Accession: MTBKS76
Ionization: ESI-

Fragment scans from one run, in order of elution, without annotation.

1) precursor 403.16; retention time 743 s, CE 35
m/z:143.12, int:6
m/z:149.09, int:14
m/z:160.99, int:68
m/z:162.10, int:9
m/z:179.12, int:100
m/z:180.16, int:13
m/z:220.99, int:5
m/z:223.00, int:10
m/z:241.11, int:5
m/z:333.86, int:4
m/z:334.99, int:13
m/z:356.89, int:5
m/z:385.08, int:28
m/z:386.15, int:4

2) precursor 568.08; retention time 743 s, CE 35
m/z:207.08, int:9
m/z:304.09, int:19
m/z:346.78, int:4
m/z:347.86, int:100
m/z:478.91, int:4
m/z:484.81, int:8
m/z:498.01, int:5
m/z:499.13, int:4
m/z:499.97, int:6
m/z:500.90, int:9
m/z:508.89, int:6
m/z:520.74, int:14
m/z:521.79, int:32
m/z:522.85, int:14

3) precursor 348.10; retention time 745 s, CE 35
m/z:207.00, int:100
m/z:207.94, int:6
m/z:278.86, int:6
m/z:290.86, int:36
m/z:304.05, int:99
m/z:305.00, int:10

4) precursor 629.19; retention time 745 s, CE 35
m/z:392.99, int:6
m/z:467.06, int:5
m/z:495.19, int:4
m/z:509.02, int:8
m/z:513.00, int:49
m/z:514.02, int:100
m/z:515.17, int:21
m/z:611.00, int:23
m/z:611.99, int:5

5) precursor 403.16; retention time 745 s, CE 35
m/z:149.07, int:11
m/z:161.12, int:53
m/z:162.06, int:8
m/z:179.04, int:100
m/z:180.05, int:10
m/z:222.97, int:10
m/z:335.03, int:7
m/z:356.95, int:10
m/z:357.99, int:5
m/z:370.06, int:4
m/z:385.19, int:25
m/z:386.20, int:4

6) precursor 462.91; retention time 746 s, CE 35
m/z:218.92, int:6
m/z:220.96, int:8
m/z:305.95, int:7
m/z:375.07, int:7
m/z:380.00, int:7
m/z:394.84, int:10
m/z:395.80, int:4
m/z:403.06, int:26
m/z:403.97, int:26
m/z:404.83, int:100
m/z:405.72, int:18
m/z:415.63, int:10
m/z:416.92, int:6
m/z:425.01, int:7
m/z:426.06, int:4

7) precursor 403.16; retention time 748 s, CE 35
m/z:143.14, int:5
m/z:148.99, int:14
m/z:161.02, int:64
m/z:162.08, int:7
m/z:179.00, int:100
m/z:180.08, int:14
m/z:222.00, int:7
m/z:222.95, int:10
m/z:241.12, int:5
m/z:335.00, int:9
m/z:356.98, int:7
m/z:385.04, int:32
m/z:386.09, int:5

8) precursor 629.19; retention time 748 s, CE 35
m/z:393.14, int:5
m/z:467.25, int:4
m/z:494.98, int:4
m/z:509.17, int:5
m/z:513.06, int:49
m/z:514.06, int:100
m/z:515.14, int:21
m/z:582.79, int:6
m/z:611.00, int:21
m/z:612.12, int:7

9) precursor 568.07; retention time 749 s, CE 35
m/z:207.07, int:24
m/z:218.78, int:4
m/z:304.06, int:18
m/z:322.86, int:4
m/z:324.10, int:4
m/z:324.96, int:4
m/z:347.85, int:100
m/z:348.85, int:8
m/z:367.16, int:5
m/z:407.14, int:4
m/z:417.10, int:5
m/z:482.46, int:5
m/z:483.70, int:7
m/z:484.81, int:8
m/z:498.77, int:13
m/z:499.93, int:5
m/z:500.82, int:5
m/z:508.83, int:7
m/z:520.74, int:32
m/z:521.80, int:30
m/z:522.89, int:10

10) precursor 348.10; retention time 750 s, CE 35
m/z:206.93, int:100
m/z:278.89, int:8
m/z:290.84, int:33
m/z:302.98, int:4
m/z:304.00, int:96
m/z:305.06, int:8

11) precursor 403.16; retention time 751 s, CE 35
m/z:143.06, int:5
m/z:149.07, int:14
m/z:161.05, int:51
m/z:162.10, int:7
m/z:178.99, int:100
m/z:180.09, int:9
m/z:221.96, int:5
m/z:223.00, int:11
m/z:334.86, int:10
m/z:356.96, int:9
m/z:358.24, int:7
m/z:369.89, int:4
m/z:385.11, int:27
m/z:386.02, int:5

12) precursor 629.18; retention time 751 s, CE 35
m/z:393.15, int:8
m/z:470.11, int:4
m/z:495.02, int:7
m/z:513.04, int:51
m/z:514.09, int:100
m/z:515.09, int:19
m/z:560.61, int:6
m/z:581.91, int:10
m/z:582.82, int:6
m/z:611.02, int:22
m/z:612.10, int:10

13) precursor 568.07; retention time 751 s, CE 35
m/z:206.95, int:24
m/z:218.87, int:10
m/z:303.92, int:11
m/z:322.88, int:5
m/z:347.82, int:100
m/z:348.85, int:5
m/z:416.85, int:5
m/z:482.93, int:4
m/z:484.68, int:4
m/z:498.64, int:8
m/z:499.73, int:5
m/z:501.00, int:8
m/z:508.23, int:6
m/z:509.03, int:8
m/z:510.89, int:14
m/z:520.43, int:6
m/z:521.25, int:11
m/z:521.90, int:18
m/z:522.79, int:15

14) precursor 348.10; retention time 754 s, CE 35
m/z:206.98, int:100
m/z:208.01, int:4
m/z:278.98, int:7
m/z:290.89, int:37
m/z:303.15, int:4
m/z:304.00, int:100
m/z:305.06, int:8

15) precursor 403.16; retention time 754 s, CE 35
m/z:143.13, int:6
m/z:149.06, int:14
m/z:160.98, int:74
m/z:162.01, int:7
m/z:179.03, int:100
m/z:180.02, int:16
m/z:221.97, int:6
m/z:223.06, int:9
m/z:241.14, int:4
m/z:335.03, int:11
m/z:356.87, int:8
m/z:370.06, int:6
m/z:384.57, int:7
m/z:385.20, int:30
m/z:386.03, int:8

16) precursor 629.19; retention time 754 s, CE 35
m/z:393.09, int:6
m/z:509.07, int:6
m/z:513.09, int:46
m/z:514.10, int:100
m/z:515.11, int:16
m/z:581.54, int:4
m/z:582.66, int:5
m/z:611.11, int:18
m/z:612.10, int:7

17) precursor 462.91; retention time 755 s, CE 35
m/z:179.01, int:4
m/z:218.92, int:5
m/z:220.92, int:5
m/z:305.96, int:4
m/z:395.00, int:6
m/z:403.09, int:13
m/z:404.10, int:29
m/z:404.82, int:100
m/z:405.91, int:16
m/z:415.85, int:9
m/z:416.95, int:7
m/z:424.98, int:14

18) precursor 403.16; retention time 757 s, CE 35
m/z:143.04, int:6
m/z:149.05, int:23
m/z:161.02, int:73
m/z:162.03, int:7
m/z:179.02, int:100
m/z:180.04, int:11
m/z:197.08, int:4
m/z:221.07, int:5
m/z:221.91, int:5
m/z:222.93, int:12
m/z:241.13, int:5
m/z:333.86, int:8
m/z:334.85, int:13
m/z:356.78, int:8
m/z:357.90, int:5
m/z:385.13, int:26
m/z:386.08, int:7

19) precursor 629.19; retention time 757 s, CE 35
m/z:509.21, int:7
m/z:513.02, int:39
m/z:514.02, int:100
m/z:515.12, int:16
m/z:581.63, int:9
m/z:582.78, int:10
m/z:583.78, int:5
m/z:611.01, int:21
m/z:611.96, int:8

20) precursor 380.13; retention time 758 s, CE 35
m/z:219.00, int:4
m/z:242.75, int:5
m/z:265.07, int:42
m/z:266.04, int:7
m/z:302.10, int:100
m/z:303.03, int:11
m/z:310.83, int:5
m/z:322.99, int:5
m/z:334.99, int:5
m/z:346.03, int:5
m/z:363.14, int:6

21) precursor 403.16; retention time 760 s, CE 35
m/z:143.11, int:5
m/z:149.07, int:15
m/z:161.03, int:68
m/z:162.06, int:12
m/z:179.16, int:100
m/z:180.16, int:13
m/z:220.89, int:4
m/z:223.03, int:7
m/z:241.04, int:7
m/z:335.02, int:5
m/z:356.92, int:7
m/z:385.15, int:32
m/z:386.14, int:6

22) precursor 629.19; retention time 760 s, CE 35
m/z:340.77, int:4
m/z:393.16, int:6
m/z:404.38, int:4
m/z:467.04, int:5
m/z:509.02, int:6
m/z:513.33, int:49
m/z:514.14, int:100
m/z:515.13, int:16
m/z:544.02, int:4
m/z:560.89, int:6
m/z:581.66, int:8
m/z:582.82, int:11
m/z:583.78, int:15
m/z:610.24, int:4
m/z:611.03, int:23
m/z:612.15, int:5

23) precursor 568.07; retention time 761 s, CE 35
m/z:207.05, int:15
m/z:218.95, int:4
m/z:304.03, int:18
m/z:347.91, int:100
m/z:484.82, int:5
m/z:498.54, int:5
m/z:500.88, int:10
m/z:508.99, int:5
m/z:510.68, int:6
m/z:520.75, int:14
m/z:521.86, int:25
m/z:522.84, int:10

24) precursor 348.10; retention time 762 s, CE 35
m/z:206.97, int:100
m/z:208.08, int:6
m/z:278.83, int:8
m/z:290.87, int:38
m/z:303.12, int:6
m/z:303.97, int:98
m/z:305.10, int:7

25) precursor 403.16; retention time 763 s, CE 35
m/z:142.97, int:11
m/z:149.00, int:19
m/z:161.03, int:61
m/z:162.09, int:7
m/z:179.01, int:100
m/z:179.99, int:15
m/z:220.96, int:4
m/z:222.90, int:12
m/z:334.92, int:6
m/z:356.81, int:8
m/z:385.04, int:23
m/z:386.03, int:7

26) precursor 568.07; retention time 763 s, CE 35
m/z:207.06, int:22
m/z:218.80, int:4
m/z:304.13, int:18
m/z:325.02, int:4
m/z:347.84, int:100
m/z:416.16, int:5
m/z:416.92, int:10
m/z:431.83, int:4
m/z:482.68, int:7
m/z:484.66, int:6
m/z:498.77, int:14
m/z:500.49, int:15
m/z:508.81, int:7
m/z:510.68, int:6
m/z:520.89, int:14
m/z:521.79, int:35
m/z:522.55, int:12

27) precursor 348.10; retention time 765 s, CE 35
m/z:206.94, int:100
m/z:208.00, int:5
m/z:278.79, int:7
m/z:290.81, int:33
m/z:302.94, int:4
m/z:304.00, int:96
m/z:304.97, int:9

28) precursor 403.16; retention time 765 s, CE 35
m/z:142.95, int:6
m/z:149.04, int:21
m/z:161.04, int:69
m/z:162.15, int:7
m/z:179.12, int:100
m/z:180.16, int:16
m/z:220.96, int:4
m/z:221.95, int:5
m/z:223.00, int:9
m/z:241.11, int:4
m/z:333.84, int:5
m/z:334.96, int:8
m/z:357.03, int:9
m/z:385.19, int:35
m/z:386.20, int:5

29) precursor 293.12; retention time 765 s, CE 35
m/z:88.94, int:31
m/z:100.93, int:47
m/z:112.91, int:100
m/z:118.80, int:64
m/z:130.95, int:49
m/z:143.02, int:22
m/z:156.96, int:8
m/z:160.90, int:12
m/z:162.97, int:23
m/z:164.81, int:9
m/z:173.18, int:9
m/z:179.02, int:11
m/z:190.83, int:13
m/z:218.81, int:31
m/z:223.87, int:15
m/z:224.96, int:9
m/z:245.99, int:8
m/z:246.86, int:27
m/z:248.93, int:17
m/z:249.95, int:10
m/z:275.06, int:63
m/z:276.16, int:13

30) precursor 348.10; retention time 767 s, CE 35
m/z:206.98, int:100
m/z:208.07, int:5
m/z:278.98, int:9
m/z:290.86, int:36
m/z:303.04, int:5
m/z:304.06, int:100
m/z:305.16, int:7
